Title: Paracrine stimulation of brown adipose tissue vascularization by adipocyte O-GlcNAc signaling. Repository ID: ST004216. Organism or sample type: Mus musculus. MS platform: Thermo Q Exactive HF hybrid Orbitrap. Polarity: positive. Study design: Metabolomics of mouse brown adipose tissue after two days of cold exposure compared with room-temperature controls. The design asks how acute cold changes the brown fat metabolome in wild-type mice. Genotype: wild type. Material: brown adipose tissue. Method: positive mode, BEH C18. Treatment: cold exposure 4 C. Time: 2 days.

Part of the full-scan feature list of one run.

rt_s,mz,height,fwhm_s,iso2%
644,125.986,1.0e6,6,-
647,131.962,4.5e6,20,-
647,101.009,4.3e6,35,-
647,134.997,1.3e6,12,-
648,787.669,3.8e5,5,-
648,128.071,4.2e5,57,-
649,804.554,3.9e5,3,-
651,426.319,6.2e5,6,-
651,698.499,5.0e5,3,-
652,125.986,9.8e5,5,-
652,813.685,7.9e5,7,14
652,835.667,4.6e5,5,-
652,610.184,3.7e5,3,-
653,780.554,8.3e5,4,13
653,409.754,4.8e5,5,-
653,802.536,3.7e5,4,-
655,854.569,5.9e5,2,-
655,125.986,9.4e5,6,-
656,762.507,5.2e5,3,-
656,400.731,4.5e5,3,-
658,134.997,1.2e6,3,-
659,434.762,2.2e6,4,-
659,852.551,1.7e6,4,18
659,442.748,6.8e5,4,-
659,442.250,5.5e5,3,-
660,830.570,5.0e6,3,15
660,730.539,9.3e5,3,-
660,426.773,3.4e5,3,-
660,125.986,9.3e5,3,-
660,76.048,5.3e5,204,-
660,384.746,3.4e5,5,-
661,738.508,3.2e5,3,-
661,619.527,5.7e5,5,-
662,788.523,1.5e6,3,14
662,413.739,8.7e5,3,-
662,76.076,7.2e5,10,-
662,810.505,3.3e5,4,-
663,128.071,3.3e5,5,-
663,756.553,2.0e6,3,14
663,397.754,7.3e5,4,-
663,778.536,7.1e5,3,-
663,283.300,3.2e5,3,-
664,125.986,9.5e5,8,-
664,405.740,3.2e5,4,-
665,828.552,1.0e6,4,-
665,430.250,3.2e5,3,-
666,806.570,3.1e6,3,13
666,422.762,1.5e6,3,-
666,780.554,1.1e6,3,-
666,409.754,5.1e5,3,-
666,714.507,5.1e5,3,-
666,430.748,4.2e5,3,-
666,87.082,3.9e5,3,-
666,802.536,3.3e5,3,-
667,161.012,4.1e6,17,-
667,764.522,6.6e5,3,-
667,401.738,4.3e5,3,-
670,804.552,3.1e6,5,11
670,418.250,1.1e6,3,-
670,801.543,6.0e5,3,-
670,418.748,1.6e6,3,-
670,402.773,9.4e5,3,-
672,125.986,8.7e5,3,-
673,133.035,4.6e6,84,-
673,134.997,1.5e6,20,-
673,740.523,1.4e6,4,12
673,762.504,3.8e5,3,-
673,131.962,4.5e6,20,-
673,161.012,4.3e6,5,-
673,389.738,9.6e5,3,-
674,744.555,4.1e5,3,-
674,304.261,1.7e6,7,-
674,619.527,7.5e5,4,-
674,360.324,6.6e5,7,-
674,165.091,5.3e5,3,-
674,431.389,4.0e5,3,-
674,429.373,3.8e5,3,-
674,614.572,3.4e5,4,-
675,352.246,5.4e5,5,-
675,141.959,5.1e6,5,-
676,86.953,4.3e5,16,-
678,806.570,3.9e6,3,21
678,422.762,1.6e6,3,-
678,828.552,1.2e6,3,20
678,430.748,4.6e5,3,-
678,703.575,2.2e6,3,9
678,371.265,1.1e6,3,-
678,725.557,4.7e5,3,-
678,379.250,3.5e5,3,-
680,134.997,1.4e6,6,-
681,401.738,1.7e6,3,-
681,786.505,6.0e5,3,-
681,409.724,5.4e5,3,-
681,409.226,3.2e5,3,-
681,161.012,4.5e6,6,-
681,663.454,3.7e6,3,11
681,764.522,3.0e6,3,10
681,685.435,1.9e6,3,12
681,832.586,6.7e5,4,-
681,680.480,4.4e5,3,-
682,732.554,1.5e6,3,10
682,385.754,4.1e5,3,-
684,790.538,3.0e6,3,14
684,410.762,1.9e6,5,-
684,414.746,1.6e6,5,-
684,812.521,6.3e5,3,-
684,418.748,4.6e5,5,-
684,422.732,3.8e5,4,-
685,804.552,1.6e6,4,11
687,740.523,1.5e6,3,-
687,389.738,8.6e5,3,-
687,762.504,3.7e5,3,-
688,131.962,4.5e6,10,-
688,808.586,1.1e6,3,-
688,125.986,9.6e5,9,-
688,134.997,1.4e6,17,-
690,780.551,3.6e6,5,12
690,390.773,1.5e6,5,-
690,369.352,1.4e6,5,-
690,777.543,6.4e5,4,-
691,406.748,1.9e6,5,-
691,406.250,1.1e6,5,-
691,84.284,9.1e5,3,-
691,84.285,4.9e5,3,-
691,769.560,4.3e5,4,-
691,84.396,4.0e5,5,-
691,766.538,1.1e6,4,12
692,402.746,3.9e5,4,-
693,716.523,1.3e6,3,11
693,377.738,5.0e5,4,-
694,411.770,2.9e6,4,-
694,806.567,1.8e6,5,12
694,419.756,9.3e5,4,-
694,403.781,5.7e5,4,-
694,419.257,5.2e5,4,-
695,748.527,8.7e5,4,-
695,393.741,4.7e5,4,-
697,742.539,2.6e6,3,10
697,764.520,5.5e5,3,-
697,398.732,4.1e5,3,-
697,141.959,4.8e6,10,-
697,390.746,1.5e6,4,-
697,423.770,3.7e5,4,-
698,808.586,1.4e6,4,-
698,830.568,4.1e5,3,-
699,766.574,6.4e5,3,-
699,774.544,3.6e5,4,-
699,792.590,3.3e5,4,-
700,125.986,9.2e5,16,-
700,587.465,6.3e5,3,-
700,766.539,3.5e5,4,-
701,810.601,4.1e5,5,-
701,128.071,3.3e5,3,-
703,724.528,9.7e5,3,9
703,381.741,6.9e5,3,-
704,141.959,4.8e6,25,-
704,134.997,1.4e6,3,-
704,296.219,3.9e5,24,-
704,210.110,3.3e5,25,-
704,304.261,1.7e6,17,-
704,338.342,1.3e6,27,-
704,613.480,1.0e6,5,-
704,347.125,1.0e6,34,-
704,360.324,7.2e5,16,-
704,352.246,6.0e5,16,-
704,240.157,4.8e5,32,-
704,284.295,3.6e5,23,-
704,278.245,3.2e5,18,-
705,76.076,8.5e5,12,-
705,256.040,4.3e5,24,-
705,608.526,3.6e5,5,-
705,128.071,3.4e5,13,-
706,256.264,1.0e6,34,-
706,742.575,8.1e5,4,-
706,390.764,3.5e5,3,-
707,125.986,9.7e5,20,-
708,537.396,6.4e5,4,-
708,768.590,4.2e5,4,-
708,750.543,3.4e5,5,-
709,134.997,1.6e6,8,-
709,794.567,3.2e5,3,-
710,772.585,1.1e6,4,12
710,405.770,6.4e5,4,-
710,537.536,3.6e6,3,7
710,559.518,3.1e6,3,8
710,700.528,3.8e5,4,-
710,339.345,3.6e5,23,-
711,288.245,3.3e5,4,-
711,161.012,5.1e6,4,-
711,145.047,5.2e5,28,-
712,131.962,5.0e6,38,-
712,100.112,2.6e6,172,-
713,436.778,1.5e6,4,-
714,834.601,4.4e6,4,15
714,856.582,1.5e6,3,14
714,444.764,3.8e5,4,-
715,328.234,3.8e5,3,-
715,161.012,4.4e6,5,-
715,639.496,1.9e6,5,9
715,734.570,1.8e6,4,10
